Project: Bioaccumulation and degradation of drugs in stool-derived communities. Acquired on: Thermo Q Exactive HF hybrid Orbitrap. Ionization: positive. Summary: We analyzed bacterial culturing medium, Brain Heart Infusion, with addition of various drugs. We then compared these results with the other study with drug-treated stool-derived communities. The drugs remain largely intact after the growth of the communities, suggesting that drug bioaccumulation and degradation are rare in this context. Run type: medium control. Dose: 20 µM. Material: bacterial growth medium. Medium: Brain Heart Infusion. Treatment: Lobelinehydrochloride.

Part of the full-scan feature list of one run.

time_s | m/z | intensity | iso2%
38 | 96.0481 | 1.7e6 | -
38 | 154.0863 | 4.1e6 | -
38 | 115.0504 | 3.6e6 | -
38 | 146.0601 | 3.4e6 | -
38 | 181.0972 | 1.5e6 | -
38 | 204.1231 | 2.3e6 | -
38 | 453.3074 | 1.9e6 | -
38 | 114.0551 | 1.6e6 | -
38 | 157.0479 | 1.3e6 | -
39 | 160.0969 | 2.0e6 | -
39 | 301.1184 | 1.4e6 | -
39 | 104.0709 | 1.3e6 | -
39 | 223.9685 | 1.2e6 | -
39 | 274.1836 | 1.0e6 | -
39 | 124.0758 | 4.2e6 | -
39 | 259.1654 | 1.6e6 | -
40 | 273.9500 | 4.4e6 | -
40 | 305.1707 | 3.2e6 | -
40 | 186.0761 | 1.8e6 | -
40 | 225.1234 | 1.5e6 | -
40 | 339.1373 | 3.4e6 | -
40 | 188.0916 | 1.3e6 | -
40 | 200.1110 | 8.9e5 | -
40 | 135.0553 | 6.9e5 | -
41 | 336.1669 | 1.2e6 | -
41 | 174.1125 | 7.8e5 | -
41 | 250.1547 | 5.9e5 | -
41 | 227.1390 | 4.4e6 | -
41 | 220.9761 | 1.5e6 | -
42 | 167.0815 | 4.2e6 | -
42 | 217.9772 | 3.2e6 | -
42 | 149.0710 | 3.1e6 | -
42 | 207.1857 | 2.1e6 | -
42 | 175.9827 | 2.1e6 | -
42 | 108.0447 | 1.7e6 | -
42 | 421.2449 | 1.1e6 | -
42 | 292.0303 | 8.7e5 | -
42 | 338.0962 | 2.8e6 | -
42 | 172.0968 | 1.3e6 | -
42 | 236.9627 | 4.3e6 | -
42 | 128.5139 | 2.7e6 | -
42 | 208.0968 | 1.3e6 | -
42 | 236.0952 | 8.0e5 | -
42 | 218.9756 | 6.2e5 | -
42 | 292.1034 | 5.6e5 | -
43 | 173.1286 | 3.8e6 | -
43 | 117.0059 | 2.5e6 | -
43 | 241.0819 | 9.9e5 | -
43 | 329.0053 | 9.9e5 | -
43 | 111.0205 | 9.9e5 | -
43 | 241.1699 | 1.7e6 | -
43 | 199.9754 | 1.3e6 | -
43 | 309.1555 | 8.8e5 | -
43 | 128.0708 | 2.5e6 | -
43 | 229.1547 | 1.9e6 | -
43 | 263.9988 | 1.3e6 | -
43 | 237.1234 | 9.1e5 | -
43 | 89.5072 | 6.3e5 | -
43 | 224.1393 | 4.8e5 | -
44 | 122.0966 | 3.7e6 | -
44 | 168.0631 | 2.3e6 | -
44 | 296.0701 | 1.0e6 | -
44 | 213.1022 | 1.0e6 | -
44 | 198.1127 | 9.1e5 | -
44 | 124.0871 | 4.2e6 | -
44 | 156.0656 | 3.7e6 | -
44 | 114.0552 | 2.2e6 | -
44 | 201.1234 | 1.2e6 | -
45 | 174.0761 | 1.9e6 | -
45 | 226.0122 | 5.4e5 | -
45 | 339.9613 | 1.4e6 | -
45 | 336.4748 | 1.4e6 | -
45 | 177.1023 | 5.0e5 | -
45 | 320.2008 | 9.2e5 | -
45 | 288.1342 | 8.9e5 | -
45 | 324.1953 | 6.0e5 | -
45 | 103.9561 | 3.4e5 | -
46 | 84.8026 | 3.5e6 | -
46 | 84.8042 | 2.2e6 | -
46 | 139.9879 | 1.4e6 | -
46 | 214.1420 | 1.1e6 | -
46 | 511.2556 | 9.9e5 | -
46 | 337.2040 | 8.5e5 | -
46 | 212.0917 | 7.9e5 | -
46 | 163.0867 | 6.1e5 | -
46 | 227.1542 | 4.1e6 | -
46 | 146.9804 | 3.3e6 | -
46 | 291.1547 | 1.7e6 | -
46 | 180.9898 | 1.4e6 | -
46 | 252.1231 | 1.1e6 | -
46 | 159.1129 | 1.1e6 | -
46 | 216.1384 | 9.9e5 | -
46 | 247.1076 | 9.6e5 | -
46 | 296.1356 | 9.2e5 | -
46 | 335.0329 | 5.4e5 | -
46 | 358.2342 | 4.9e5 | -
46 | 202.1075 | 4.6e5 | -
46 | 376.0593 | 4.1e5 | -
46 | 97.0400 | 3.5e5 | -
47 | 218.1540 | 2.9e6 | -
47 | 158.0812 | 2.4e6 | -
47 | 96.0811 | 2.2e6 | -
47 | 130.0864 | 2.0e6 | -
47 | 186.9810 | 1.6e6 | -
47 | 98.0968 | 1.1e6 | -
47 | 97.9691 | 1.1e6 | -
47 | 184.0969 | 7.9e5 | -
47 | 140.9958 | 6.8e5 | -
47 | 239.1391 | 6.7e5 | -
47 | 235.1077 | 6.6e5 | -
47 | 95.0607 | 5.9e5 | -
47 | 246.1336 | 5.8e5 | -
47 | 305.8995 | 5.6e5 | -
47 | 339.1555 | 5.5e5 | -
47 | 196.1083 | 5.4e5 | -
47 | 284.1968 | 5.0e5 | -
47 | 176.0918 | 2.5e6 | -
47 | 159.9692 | 1.8e6 | -
47 | 328.9156 | 1.4e6 | -
47 | 215.1391 | 1.2e6 | -
47 | 261.1445 | 1.0e6 | -
47 | 358.0562 | 9.0e5 | -
47 | 130.1592 | 8.3e5 | -
47 | 287.8891 | 7.4e5 | -
47 | 110.5220 | 5.2e5 | -
47 | 198.0738 | 5.0e5 | -
47 | 195.1229 | 4.1e5 | -
47 | 98.5123 | 2.4e6 | -
47 | 180.1019 | 1.4e6 | -
47 | 441.2709 | 1.2e6 | -
47 | 200.9958 | 1.2e6 | -
47 | 211.1265 | 1.1e6 | -
47 | 210.1126 | 1.0e6 | -
47 | 194.1038 | 6.5e5 | -
47 | 171.1128 | 5.6e5 | -
47 | 236.0532 | 4.1e5 | -
48 | 110.0203 | 4.2e6 | -
48 | 138.9954 | 2.6e6 | -
48 | 257.1496 | 2.2e6 | -
48 | 197.0922 | 1.8e6 | -
48 | 113.9639 | 1.6e6 | -
48 | 168.1132 | 1.6e6 | -
48 | 336.1895 | 1.4e6 | -
48 | 317.0305 | 1.2e6 | -
48 | 238.1074 | 1.2e6 | -
48 | 255.1341 | 1.0e6 | -
48 | 234.1336 | 1.0e6 | -
48 | 493.2657 | 9.4e5 | -
48 | 291.1340 | 8.3e5 | -
48 | 223.9884 | 6.4e5 | -
48 | 425.9732 | 6.4e5 | -
48 | 478.1435 | 5.3e5 | -
48 | 126.0916 | 3.8e5 | -
48 | 344.2180 | 3.0e6 | -
48 | 110.0651 | 2.1e6 | -
48 | 321.0696 | 1.1e6 | -
48 | 279.1333 | 6.6e5 | -
48 | 280.0432 | 6.5e5 | -
48 | 172.9564 | 4.1e5 | -
48 | 112.0182 | 3.4e5 | -
49 | 185.0970 | 4.5e6 | -
49 | 437.1167 | 1.7e6 | -
49 | 423.1024 | 9.8e5 | -
49 | 224.0118 | 6.6e5 | -
49 | 200.0854 | 4.7e5 | -
49 | 378.2006 | 4.5e5 | -
49 | 464.1281 | 4.4e5 | -
49 | 327.1340 | 4.3e5 | -
49 | 253.1534 | 3.8e5 | -
49 | 245.1497 | 1.8e6 | -
49 | 113.0348 | 8.3e5 | -
49 | 70.0656 | 7.1e5 | -
49 | 267.1323 | 6.8e5 | -
49 | 515.2866 | 4.2e5 | -
49 | 515.2496 | 3.6e5 | -
49 | 123.0966 | 3.5e5 | -
49 | 268.1292 | 3.4e5 | -
49 | 308.1339 | 3.3e5 | -
49 | 307.1653 | 3.2e5 | -
49 | 536.1059 | 3.2e5 | -
50 | 60.0450 | 3.6e6 | -
50 | 271.1653 | 1.5e6 | -
50 | 129.0659 | 7.4e5 | -
50 | 294.0535 | 4.6e5 | -
50 | 387.0881 | 3.9e5 | -
50 | 152.1434 | 3.7e5 | -
50 | 277.1394 | 1.3e6 | -
50 | 266.1653 | 1.2e6 | -
50 | 187.1077 | 5.9e5 | -
50 | 132.0657 | 3.4e5 | -
50 | 237.1347 | 3.3e5 | -
50 | 197.1109 | 2.3e6 | -
50 | 340.0589 | 7.6e5 | -
50 | 328.1768 | 7.1e5 | -
50 | 360.0675 | 3.8e5 | -
50 | 252.0842 | 3.5e5 | -
50 | 376.2080 | 3.3e5 | -
51 | 115.0868 | 1.6e6 | -
51 | 299.0325 | 1.4e6 | -
51 | 285.0167 | 1.3e6 | -
